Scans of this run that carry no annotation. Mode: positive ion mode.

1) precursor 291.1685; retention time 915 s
HIGH [> 30 %]: [178.086, 273.191]
MID [5–30 %]: [101.061, 133.103, 135.084, 143.089, 149.092, 157.098, 185.129, 217.156, 219.144, 227.175, 231.143, 245.092, 245.147, 250.007, 250.057, 255.173, 255.211, 273.074, 273.134, 273.167]

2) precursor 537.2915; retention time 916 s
HIGH [> 30 %]: [215.130, 281.055, 303.179, 519.288]
MID [5–30 %]: [147.063, 221.088, 257.145, 259.149, 282.049, 287.109, 299.063, 341.003, 341.027, 347.203, 415.020, 415.046, 416.030, 431.225, 433.247, 475.262, 501.157, 501.236]

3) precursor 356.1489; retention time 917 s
HIGH [> 30 %]: [226.180, 236.107, 266.994, 267.998, 310.141, 320.261, 338.130, 338.272]
MID [5–30 %]: [73.049, 111.038, 225.102, 238.179, 239.077, 244.105, 246.111, 268.013, 268.158, 282.053, 286.018, 298.093, 338.179, 340.048]

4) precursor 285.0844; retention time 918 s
HIGH [> 30 %]: [267.077]
MID [5–30 %]: [172.131, 195.050, 195.061, 239.081, 239.104, 239.142, 244.005, 249.097, 249.152, 267.156, 267.206]
LOW [≤ 5 %]: [200.014, 231.144, 239.120, 239.164, 243.050, 243.884, 243.899, 267.115, 267.144, 269.010]

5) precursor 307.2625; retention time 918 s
HIGH [> 30 %]: [217.143, 219.159, 261.155, 289.187, 307.265]
MID [5–30 %]: [123.117, 149.062, 159.124, 161.130, 163.114, 191.132, 222.012, 245.171, 247.190, 261.190, 265.202, 271.183, 271.254, 289.038, 289.171, 289.253, 289.287]

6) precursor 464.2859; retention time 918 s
HIGH [> 30 %]: [464.290]
MID [5–30 %]: [136.061, 211.131, 343.016]
LOW [≤ 5 %]: [143.114, 152.058, 175.116, 193.120, 193.135, 224.067, 281.052, 282.047, 293.205, 293.223, 311.218, 331.145, 331.172, 428.268, 431.093, 446.266, 446.289, 447.109]

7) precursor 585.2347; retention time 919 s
HIGH [> 30 %]: [240.111, 355.176, 444.198, 470.167, 510.204, 585.232]
MID [5–30 %]: [149.095, 213.057, 214.133, 238.117, 280.142, 298.156, 324.138, 327.168, 327.184, 360.108, 369.158, 395.132, 413.143, 427.168, 470.196, 567.215]

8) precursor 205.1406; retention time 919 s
HIGH [> 30 %]: [149.023, 187.133]
MID [5–30 %]: [57.074, 85.102, 113.095, 113.104, 128.951, 140.985, 143.003, 147.046, 149.094, 149.131, 158.976, 159.136, 159.974, 163.017, 186.999, 187.037, 187.076, 187.104, 189.963]
LOW [≤ 5 %]: [95.082]

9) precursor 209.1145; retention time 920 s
HIGH [> 30 %]: [163.110, 209.117]
MID [5–30 %]: [91.055, 93.071, 121.031, 135.077, 135.118, 139.038, 145.096, 149.030, 163.037, 181.123, 190.941]
LOW [≤ 5 %]: [83.086, 107.089, 125.060, 139.073, 153.090, 167.919, 173.084, 173.133, 191.173]

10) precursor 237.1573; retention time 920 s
HIGH [> 30 %]: [219.152, 237.161]
MID [5–30 %]: [217.142]
LOW [≤ 5 %]: [149.059, 173.131, 191.111, 191.137, 191.159, 195.098, 195.928, 219.096, 219.104, 219.178, 221.081]

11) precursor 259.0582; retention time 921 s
HIGH [> 30 %]: [189.128, 259.062]
MID [5–30 %]: [59.051, 129.054, 165.017, 171.124, 171.141, 171.179, 175.110, 177.162, 183.100, 185.122, 213.138, 214.206, 215.100, 216.069, 217.862, 218.029, 241.049, 241.091, 241.130, 241.187]

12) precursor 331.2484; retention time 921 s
HIGH [> 30 %]: [277.215, 295.233]
MID [5–30 %]: [86.098, 95.084, 106.048, 113.062, 133.091, 133.109, 135.120, 139.112, 183.141, 198.148, 221.153, 259.207, 273.077, 273.271, 277.232, 285.067, 285.091, 313.084, 313.165, 313.224]

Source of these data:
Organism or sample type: Aspergillus sydowii
Acquired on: TripleTOF 5600
Treatment: 5.13 M NaCl
Method: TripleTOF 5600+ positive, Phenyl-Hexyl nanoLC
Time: 4 days
Material: culture supernatant
Strain: EXF-12860
Study: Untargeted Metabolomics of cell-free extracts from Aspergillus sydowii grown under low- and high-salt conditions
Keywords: untargeted metabolomics, exometabolome, aspergillus
